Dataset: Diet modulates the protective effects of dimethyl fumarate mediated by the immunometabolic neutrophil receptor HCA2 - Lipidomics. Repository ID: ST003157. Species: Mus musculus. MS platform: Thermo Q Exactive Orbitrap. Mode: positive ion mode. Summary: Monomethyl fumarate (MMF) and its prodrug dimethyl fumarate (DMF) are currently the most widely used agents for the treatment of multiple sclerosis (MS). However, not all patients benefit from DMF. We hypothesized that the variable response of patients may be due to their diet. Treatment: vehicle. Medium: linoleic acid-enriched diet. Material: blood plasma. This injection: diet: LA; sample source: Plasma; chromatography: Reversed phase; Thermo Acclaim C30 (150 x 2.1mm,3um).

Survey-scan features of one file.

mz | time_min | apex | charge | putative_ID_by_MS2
806.567 | 9.98 | 8.4e7 | - |
663.454 | 10.03 | 6.9e8 | 1 |
1342.928 | 10.03 | 2.2e8 | 1 |
607.391 | 10.03 | 1.1e8 | 1 |
680.480 | 10.03 | 9.9e7 | 1 |
685.435 | 10.03 | 5.5e7 | 1 |
832.582 | 10.03 | 5.3e7 | 1 | C46H84NO8P [M+Na]+
551.328 | 10.03 | 3.6e7 | 1 |
708.511 | 10.03 | 3.2e7 | 1 |
718.575 | 10.03 | 3.1e7 | 1 | PC O-32:1, C40H80NO7P [M+H]+
495.266 | 10.03 | 1.9e7 | 1 |
1197.880 | 10.03 | 1.9e7 | - |
780.553 | 10.03 | 1.3e7 | 1 | C42H80NO8P [M+Na]+
768.591 | 10.13 | 4.5e8 | 1 | C44H83NO7P+
790.572 | 10.13 | 4.3e7 | 1 |
794.569 | 10.13 | 2.7e7 | 1 |
816.587 | 10.13 | 2.6e7 | 1 |
742.574 | 10.13 | 1.7e7 | 1 | PC O-34:3, C42H80NO7P [M+H]+
794.605 | 10.19 | 3.9e8 | 1 | PC O-38:5, C46H84NO7P [M+H]+
772.586 | 10.19 | 3.2e8 | 1 | C43H82NO8P [M+H]+
798.599 | 10.19 | 5.4e7 | 1 | C45H85NO8P+
1552.169 | 10.19 | 2.7e7 | 1 |
784.586 | 10.26 | 2.6e9 | 1 |
1568.163 | 10.26 | 1.9e8 | 1 |
1578.184 | 10.26 | 3.5e7 | 1 |
1590.142 | 10.26 | 2.8e7 | 1 |
1556.164 | 10.26 | 2.6e7 | 1 |
1616.158 | 10.33 | 1.5e7 | 1 |
834.600 | 10.40 | 2.1e9 | 1 |
812.606 | 10.40 | 1.2e8 | 1 |
1618.176 | 10.40 | 1.0e8 | 1 |
1644.192 | 10.40 | 6.4e7 | 1 |
856.581 | 10.40 | 5.1e7 | 1 |
860.615 | 10.40 | 4.0e7 | 1 |
734.570 | 10.46 | 8.1e8 | 1 |
731.607 | 10.46 | 1.4e8 | 1 | C41H84N2O6P+
1594.177 | 10.46 | 8.7e7 | 1 |
744.590 | 10.46 | 5.9e7 | 1 |
1518.144 | 10.46 | 2.0e7 | 1 |
629.550 | 10.46 | 1.9e7 | 1 |
756.551 | 10.46 | 1.7e7 | - |
771.609 | 10.46 | 1.3e7 | - |
1494.146 | 10.52 | 8.7e7 | 1 |
1544.158 | 10.52 | 4.9e7 | 1 |
782.566 | 10.58 | 6.1e7 | 1 | C42H82NNaO8P+
1542.143 | 10.58 | 2.7e7 | 1 |
2280.243 | 10.58 | 1.5e7 | 2 |
760.586 | 10.65 | 7.6e9 | 1 | C42H82NO8P [M+H]+
1520.163 | 10.65 | 1.2e9 | 1 |
2281.744 | 10.65 | 3.2e7 | 1 |
2279.736 | 10.65 | 2.1e7 | 1 |
1546.177 | 10.71 | 3.1e8 | 1 |
2306.755 | 10.71 | 1.3e7 | 1 |
2328.739 | 10.76 | 1.4e7 | 1 |
1570.178 | 10.83 | 2.4e8 | 1 |
1573.193 | 10.83 | 8.5e7 | 1 |
684.204 | 10.83 | 2.2e7 | 1 |
810.601 | 10.88 | 5.2e9 | 1 | C46H84NO8P [M+H]+
1596.193 | 10.88 | 2.2e8 | 1 |
836.614 | 10.88 | 1.1e8 | 1 |
794.605 | 10.88 | 2.6e7 | 1 | C46H84NO7P [M+H]+
1647.213 | 10.88 | 1.4e7 | 1 |
1620.193 | 10.94 | 4.2e8 | 1 |
810.522 | 10.94 | 3.0e7 | 1 |
832.581 | 10.99 | 7.8e7 | 1 | C46H84NO8P [M+Na]+
1643.178 | 10.99 | 3.7e7 | 1 |
820.619 | 10.99 | 1.9e7 | 1 |
770.607 | 10.99 | 1.7e7 | 1 |
1618.175 | 10.99 | 1.5e7 | 1 |
796.619 | 11.05 | 1.7e7 | 1 |
1699.169 | 11.05 | 1.5e7 | - |
1598.203 | 11.10 | 1.8e8 | 1 |
629.550 | 11.10 | 1.1e8 | 1 |
906.607 | 11.10 | 4.2e7 | 1 |
889.581 | 11.10 | 1.4e7 | 1 |
786.526 | 11.17 | 5.6e7 | 1 |
1675.171 | 11.17 | 4.9e7 | 1 |
786.541 | 11.17 | 4.5e7 | 1 |
786.504 | 11.17 | 2.0e7 | 1 |
786.601 | 11.23 | 8.1e9 | 1 | C44H85NO8P+
1572.195 | 11.23 | 1.3e9 | 1 |
2357.788 | 11.23 | 1.9e7 | - |
2358.284 | 11.23 | 1.4e7 | 2 |
2380.266 | 11.29 | 1.7e7 | 2 |
2379.770 | 11.29 | 1.5e7 | - |
768.556 | 11.39 | 8.7e7 | 1 |
1554.147 | 11.39 | 5.2e7 | 1 |
1594.176 | 11.39 | 4.3e7 | 1 |
627.534 | 11.39 | 3.1e7 | 1 |
798.599 | 11.45 | 4.0e7 | 1 | C45H85NO8P+
605.550 | 11.45 | 2.3e7 | 1 | C39H73O4+
808.582 | 11.50 | 1.2e8 | 1 |
809.651 | 11.50 | 4.4e7 | 1 | C47H90N2O6P+
876.570 | 11.56 | 1.5e7 | 1 |
848.616 | 11.56 | 1.5e7 | 1 | C49H86NO8P [M+H]+
796.621 | 11.67 | 7.6e7 | 1 |
770.607 | 11.67 | 4.5e7 | 1 |
822.636 | 11.67 | 3.7e7 | 1 | PC O-40:5, C48H88NO7P [M+H]+
824.614 | 11.67 | 1.6e7 | 1 | C47H87NO8P+
836.616 | 11.73 | 1.5e9 | 1 |
744.554 | 11.73 | 6.0e7 | 1 |
858.597 | 11.73 | 5.6e7 | 1 |
1672.221 | 11.73 | 4.4e7 | 1 |
862.631 | 11.73 | 3.9e7 | 1 |
1622.208 | 11.73 | 2.8e7 | 1 |
603.535 | 11.73 | 2.8e7 | 1 |
744.590 | 11.73 | 2.3e7 | 1 |
1580.162 | 11.73 | 1.4e7 | 1 |
812.617 | 11.79 | 2.2e9 | 1 | C46H86NO8P [M+H]+
774.601 | 11.79 | 2.2e8 | 1 |
1648.224 | 11.79 | 1.1e8 | 1 |
1624.225 | 11.79 | 1.0e8 | 1 |
1598.210 | 11.79 | 2.6e7 | 1 |
820.621 | 11.79 | 2.6e7 | 1 | PC O-40:6, C48H86NO7P [M+H]+
1670.207 | 11.79 | 1.9e7 | 1 |
1586.211 | 11.79 | 1.8e7 | 1 |
1556.161 | 11.79 | 1.4e7 | 1 |
1646.206 | 11.92 | 2.5e7 | 1 |
776.560 | 11.92 | 1.6e7 | 1 | C45H79NO7P+
720.591 | 11.98 | 1.1e8 | 1 |
794.606 | 11.98 | 1.5e7 | 1 |
746.607 | 12.03 | 2.4e8 | 1 |
824.616 | 12.08 | 5.6e7 | 1 | C47H86NO8P [M+H]+
902.586 | 12.14 | 1.5e7 | 1 |
768.589 | 12.18 | 2.6e7 | 1 |
772.622 | 12.23 | 3.4e7 | 1 | PC O-36:2, C44H86NO7P [M+H]+
589.481 | 12.28 | 2.9e7 | 1 |
822.637 | 12.34 | 1.5e7 | 1 | C48H88NO7P [M+H]+
822.598 | 12.40 | 2.9e7 | 1 |
860.613 | 12.40 | 2.0e7 | 1 |
818.603 | 12.40 | 1.9e7 | 1 |
800.618 | 12.45 | 2.1e8 | 1 |
838.631 | 12.45 | 1.6e8 | 1 |
796.623 | 12.45 | 1.3e8 | 1 |
812.617 | 12.52 | 2.0e9 | 1 | C46H87NO8P+
1624.225 | 12.52 | 9.4e7 | 1 |
1482.904 | 12.52 | 6.6e7 | 1 |
1499.931 | 12.52 | 3.1e7 | 1 |
752.559 | 12.52 | 1.7e7 | 1 |
1504.885 | 12.52 | 1.5e7 | 1 |
834.597 | 12.58 | 1.5e8 | 1 | C46H86NNaO8P+
758.222 | 12.58 | 9.9e7 | 1 |
600.520 | 12.58 | 3.5e7 | 1 | TG 32:0, C35H66O6 [M+NH4]+
1646.207 | 12.58 | 3.0e7 | 1 |
605.475 | 12.64 | 1.9e7 | 1 | C35H66O6 [M+Na]+
785.654 | 12.71 | 9.4e7 | 1 |
807.635 | 12.71 | 1.5e7 | 1 | C45H89N2NaO6P+
762.602 | 12.76 | 3.1e8 | 1 | C42H84NO8P [M+H]+
759.638 | 12.76 | 4.0e7 | 1 | SM 38:1;O2, C43H87N2O6P [M+H]+
784.584 | 12.76 | 2.8e7 | 1 | C42H84NNaO8P+
1456.889 | 12.76 | 2.8e7 | 1 |
1550.209 | 12.82 | 3.0e7 | 1 |
815.633 | 12.87 | 1.1e8 | 1 |
1600.210 | 12.87 | 5.8e7 | 1 |
788.617 | 12.92 | 5.5e9 | 1 | PC 36:1, C44H86NO8P [M+H]+
1576.226 | 12.92 | 6.1e8 | 1 |
2385.818 | 12.92 | 1.6e7 | 2 |
788.678 | 12.98 | 2.2e7 | 1 |
811.667 | 13.02 | 2.0e8 | 1 | C47H92N2O6P+
1598.207 | 13.02 | 7.6e7 | 1 |
1598.709 | 13.02 | 2.0e7 | 1 |
826.631 | 13.02 | 1.4e7 | 1 | C47H89NO8P+
1204.403 | 13.08 | 1.7e7 | 2 |
810.598 | 13.14 | 1.4e8 | 1 | C44H86NNaO8P+
878.586 | 13.19 | 2.1e7 | 1 |
814.632 | 13.36 | 3.3e8 | 1 | C46H88NO8P [M+H]+
836.614 | 13.36 | 7.2e7 | 1 |
838.630 | 13.36 | 3.8e7 | 1 |
785.655 | 13.36 | 3.6e7 | 1 |
610.540 | 13.41 | 3.7e7 | 1 |
798.638 | 13.41 | 1.6e7 | 1 |
799.671 | 13.90 | 4.5e7 | 1 | C46H92N2O6P+
1470.908 | 13.94 | 1.7e7 | 1 |
667.528 | 14.08 | 2.0e7 | 1 |
802.633 | 14.28 | 6.1e7 | 1 | C45H89NO8P+
840.649 | 14.28 | 3.7e7 | 1 |
832.242 | 14.36 | 3.1e7 | 1 |
548.504 | 14.48 | 3.2e8 | 1 |
475.415 | 14.48 | 7.2e7 | 1 |
553.458 | 14.48 | 4.8e7 | 1 |
419.352 | 14.48 | 3.2e7 | 1 |
799.668 | 14.58 | 2.8e7 | 1 | C46H92N2O6P+
986.720 | 14.58 | 1.5e7 | 1 |
617.511 | 14.64 | 6.2e7 | 1 |
577.518 | 14.64 | 2.2e7 | 1 |
643.525 | 14.69 | 5.3e7 | 1 |
603.534 | 14.69 | 3.0e7 | 1 | C39H72O5 [M+H-H2O]+
1228.028 | 14.69 | 2.1e7 | - |
638.570 | 14.69 | 2.0e7 | 1 | DG 36:2, C39H72O5 [M+NH4]+
628.551 | 14.74 | 3.1e8 | 1 | TG 34:0, C37H70O6 [M+NH4]+
633.505 | 14.74 | 1.8e8 | 1 | C37H70NaO6+
1244.022 | 14.74 | 1.4e8 | 1 |
1254.042 | 14.74 | 3.5e7 | 1 |
411.346 | 14.74 | 3.3e7 | 1 |
439.377 | 14.74 | 2.8e7 | 1 | C27H52O5 [M+H-H2O]+
774.636 | 14.74 | 2.4e7 | 1 | C44H89NO7P+
850.667 | 14.74 | 1.6e7 | 1 | PC O-42:5, C50H92NO7P [M+H]+
649.479 | 14.74 | 1.6e7 | 1 |
1239.064 | 14.74 | 1.5e7 | 1 | C74H144NO12+
656.581 | 14.74 | 1.3e7 | 1 |
